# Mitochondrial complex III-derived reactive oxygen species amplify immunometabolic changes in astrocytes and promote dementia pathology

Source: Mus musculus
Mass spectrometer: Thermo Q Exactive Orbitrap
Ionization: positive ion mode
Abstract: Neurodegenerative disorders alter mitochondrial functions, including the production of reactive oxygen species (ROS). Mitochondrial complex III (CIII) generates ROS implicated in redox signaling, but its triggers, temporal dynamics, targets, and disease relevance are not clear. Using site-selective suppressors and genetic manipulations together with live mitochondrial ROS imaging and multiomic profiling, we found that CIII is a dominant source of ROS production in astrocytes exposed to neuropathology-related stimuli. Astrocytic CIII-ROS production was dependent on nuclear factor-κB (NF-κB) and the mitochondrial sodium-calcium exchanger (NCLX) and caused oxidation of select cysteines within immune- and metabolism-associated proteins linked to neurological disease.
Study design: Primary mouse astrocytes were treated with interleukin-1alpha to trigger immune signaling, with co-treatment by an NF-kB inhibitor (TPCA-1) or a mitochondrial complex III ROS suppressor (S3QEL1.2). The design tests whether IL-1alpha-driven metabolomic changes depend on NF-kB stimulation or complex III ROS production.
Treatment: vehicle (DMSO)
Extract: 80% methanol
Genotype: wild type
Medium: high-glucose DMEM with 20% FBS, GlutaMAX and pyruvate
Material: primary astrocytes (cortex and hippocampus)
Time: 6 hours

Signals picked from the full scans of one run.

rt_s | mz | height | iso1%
194 | 202.038 | 8.1e5 | -
195 | 120.048 | 9.1e6 | 5
195 | 157.035 | 1.8e6 | 5
196 | 79.021 | 1.5e8 | 0
196 | 80.024 | 3.4e6 | 11
200 | 79.021 | 1.3e8 | 0
202 | 79.021 | 1.1e8 | 0
204 | 123.055 | 1.2e7 | 7
204 | 85.076 | 1.1e6 | -
209 | 81.045 | 1.9e6 | -
215 | 124.087 | 6.9e5 | -
223 | 79.021 | 2.7e7 | -
224 | 81.045 | 2.0e6 | -
229 | 79.021 | 1.8e7 | -
233 | 85.076 | 5.8e5 | -
233 | 98.071 | 5.0e5 | -
236 | 83.060 | 6.2e6 | -
242 | 81.045 | 2.1e6 | -
242 | 95.060 | 8.9e5 | -
246 | 152.070 | 9.7e5 | -
249 | 81.045 | 1.9e6 | -
250 | 79.021 | 8.5e6 | -
251 | 170.081 | 1.3e7 | 9
251 | 152.070 | 1.2e6 | 8
257 | 83.060 | 6.1e6 | -
258 | 81.045 | 1.8e6 | -
266 | 355.063 | 1.6e6 | 18
267 | 247.166 | 5.9e5 | -
272 | 246.170 | 1.5e6 | 13
273 | 81.045 | 1.7e6 | -
277 | 79.021 | 4.6e6 | -
280 | 124.087 | 8.8e5 | -
286 | 130.159 | 2.7e6 | 9
289 | 83.060 | 5.6e6 | -
293 | 79.021 | 3.4e6 | -
293 | 81.045 | 1.8e6 | -
302 | 83.060 | 4.9e6 | -
310 | 232.154 | 2.3e6 | 13
318 | 197.001 | 6.8e5 | -
319 | 83.060 | 5.0e6 | -
321 | 134.117 | 5.9e5 | 8
321 | 98.071 | 5.6e5 | -
323 | 83.060 | 5.7e6 | -
323 | 81.045 | 1.6e6 | -
334 | 112.087 | 5.0e5 | -
335 | 81.045 | 1.5e6 | -
338 | 98.071 | 5.5e5 | -
345 | 227.125 | 2.4e6 | 9
347 | 114.066 | 3.3e7 | 0
347 | 115.069 | 1.6e6 | 2
347 | 136.048 | 1.5e6 | 4
347 | 172.119 | 1.5e6 | 6
356 | 146.117 | 1.9e6 | 7
357 | 218.138 | 9.6e6 | 11
357 | 79.021 | 1.8e6 | -
360 | 124.087 | 1.5e6 | -
362 | 158.117 | 4.8e6 | 9
362 | 216.170 | 5.4e5 | 10
369 | 98.071 | 7.2e5 | -
370 | 83.060 | 3.7e6 | -
370 | 189.073 | 1.8e6 | 6
370 | 206.027 | 6.2e5 | 11
379 | 137.046 | 4.3e6 | 6
380 | 159.028 | 1.9e6 | 5
383 | 144.982 | 5.3e5 | -
384 | 184.056 | 1.4e6 | -
384 | 225.083 | 8.1e5 | 13
385 | 203.062 | 7.8e5 | 13
396 | 144.102 | 1.8e6 | 8
398 | 165.051 | 1.1e7 | -
398 | 262.164 | 1.3e6 | 14
398 | 103.054 | 6.0e5 | -
402 | 289.103 | 1.8e6 | 19
402 | 212.095 | 1.1e6 | -
402 | 413.155 | 6.6e5 | 27
402 | 149.060 | 6.0e5 | 10
402 | 394.160 | 5.9e5 | 30
402 | 167.083 | 5.6e5 | 6
402 | 540.196 | 5.3e5 | 32
402 | 210.050 | 5.2e5 | 11
403 | 166.086 | 1.4e8 | 10
403 | 120.081 | 3.6e7 | 9
403 | 207.112 | 2.1e6 | 13
403 | 518.213 | 1.4e6 | 42
403 | 118.065 | 1.3e6 | 9
403 | 144.081 | 8.7e5 | 13
403 | 103.054 | 8.5e5 | 11
403 | 190.086 | 8.0e5 | 13
403 | 234.077 | 5.5e5 | 8
404 | 165.051 | 1.2e7 | -
404 | 83.060 | 4.7e6 | -
404 | 81.045 | 1.3e6 | -
409 | 86.096 | 5.6e6 | -
409 | 118.122 | 5.1e5 | -
410 | 79.021 | 1.2e6 | -
414 | 450.244 | 6.0e5 | 35
415 | 133.099 | 6.5e5 | -
416 | 204.123 | 6.7e7 | 10
417 | 132.102 | 1.8e8 | 0
417 | 86.096 | 1.5e7 | 0
417 | 133.105 | 1.3e7 | 3
417 | 173.128 | 3.0e6 | 10
417 | 106.086 | 1.7e6 | -
417 | 416.260 | 1.5e6 | 26
417 | 326.192 | 8.4e5 | 24
419 | 345.186 | 1.4e6 | 26
419 | 87.100 | 8.0e5 | -
420 | 83.060 | 4.1e6 | -
420 | 119.089 | 2.7e6 | -
420 | 130.086 | 9.1e5 | 9
420 | 256.120 | 5.2e5 | 15
422 | 98.071 | 8.0e5 | -
423 | 83.060 | 4.0e6 | -
423 | 114.091 | 9.6e5 | -
427 | 118.086 | 1.1e8 | 6
427 | 176.139 | 1.1e7 | 8
427 | 140.068 | 1.8e6 | 6
428 | 133.105 | 3.6e6 | -
430 | 220.118 | 7.9e6 | 11
430 | 79.021 | 1.1e6 | -
431 | 242.099 | 2.3e6 | 12
432 | 315.166 | 9.5e5 | 13
432 | 277.100 | 7.7e5 | -
433 | 291.069 | 5.4e5 | 11
434 | 83.060 | 3.8e6 | -
438 | 86.096 | 1.6e7 | 5
438 | 198.087 | 9.1e6 | 9
438 | 248.149 | 2.1e6 | 12
439 | 132.102 | 1.6e8 | 0
439 | 133.105 | 1.1e7 | 7
439 | 255.118 | 3.3e6 | -
439 | 416.260 | 1.5e6 | 31
439 | 345.186 | 1.3e6 | 26
439 | 326.192 | 8.1e5 | 23
439 | 438.242 | 5.2e5 | 25
442 | 132.097 | 1.3e6 | -
444 | 86.096 | 1.3e7 | -
444 | 162.076 | 1.3e6 | 7
447 | 171.076 | 6.3e5 | 8
447 | 146.081 | 5.2e5 | -
449 | 205.055 | 7.5e5 | 10
453 | 165.051 | 1.6e7 | -
457 | 197.001 | 2.3e6 | -
457 | 112.087 | 7.0e5 | -
459 | 81.045 | 1.1e6 | -
463 | 205.097 | 1.3e7 | 13
463 | 188.070 | 5.8e6 | 11
465 | 150.058 | 3.4e7 | 0
465 | 133.032 | 4.6e6 | 5
465 | 83.060 | 3.9e6 | -
465 | 151.061 | 1.9e6 | 8
465 | 204.134 | 1.6e6 | 9
465 | 232.048 | 1.4e6 | 11
465 | 104.053 | 1.2e6 | 5
469 | 141.066 | 7.4e5 | 6
469 | 254.030 | 5.4e5 | 14
474 | 83.060 | 3.2e6 | -
479 | 236.038 | 8.8e5 | 12
480 | 203.139 | 7.9e5 | 9
484 | 148.097 | 6.4e5 | 8
491 | 150.058 | 6.4e5 | -
495 | 263.085 | 8.5e5 | 16
497 | 118.086 | 8.2e7 | 0
497 | 119.089 | 4.9e6 | 2
497 | 241.103 | 2.9e6 | 13
497 | 159.113 | 8.0e5 | 10
497 | 317.155 | 7.8e5 | 17
497 | 374.213 | 5.2e5 | 24
500 | 72.081 | 4.2e6 | 5
500 | 118.083 | 5.4e5 | -
502 | 116.071 | 4.0e7 | 0
502 | 117.074 | 2.1e6 | 6
504 | 170.092 | 3.4e6 | 9
505 | 239.087 | 8.8e5 | 11
506 | 79.021 | 7.8e5 | -
506 | 203.139 | 5.1e5 | 10
507 | 104.107 | 4.5e6 | -
509 | 83.060 | 3.0e6 | -
512 | 104.107 | 2.3e7 | -
514 | 206.077 | 9.6e6 | 10
514 | 183.061 | 1.3e6 | -
515 | 229.154 | 6.3e5 | 11
517 | 206.027 | 7.2e5 | -
519 | 223.041 | 5.7e5 | 25
520 | 104.107 | 3.1e7 | -
528 | 162.112 | 3.8e7 | 8
528 | 160.133 | 3.7e6 | 9
530 | 146.117 | 4.8e6 | 8
530 | 83.060 | 3.2e6 | -
530 | 79.021 | 6.8e5 | -
532 | 132.102 | 1.0e6 | -
532 | 105.104 | 8.7e5 | -
536 | 104.107 | 2.4e8 | 0
536 | 105.110 | 1.3e7 | 2
536 | 136.076 | 3.8e6 | 8
536 | 243.183 | 6.4e5 | 9
537 | 165.051 | 2.3e7 | 4
537 | 166.051 | 2.7e6 | 10
538 | 263.061 | 3.5e6 | 13
538 | 165.054 | 3.2e6 | 10
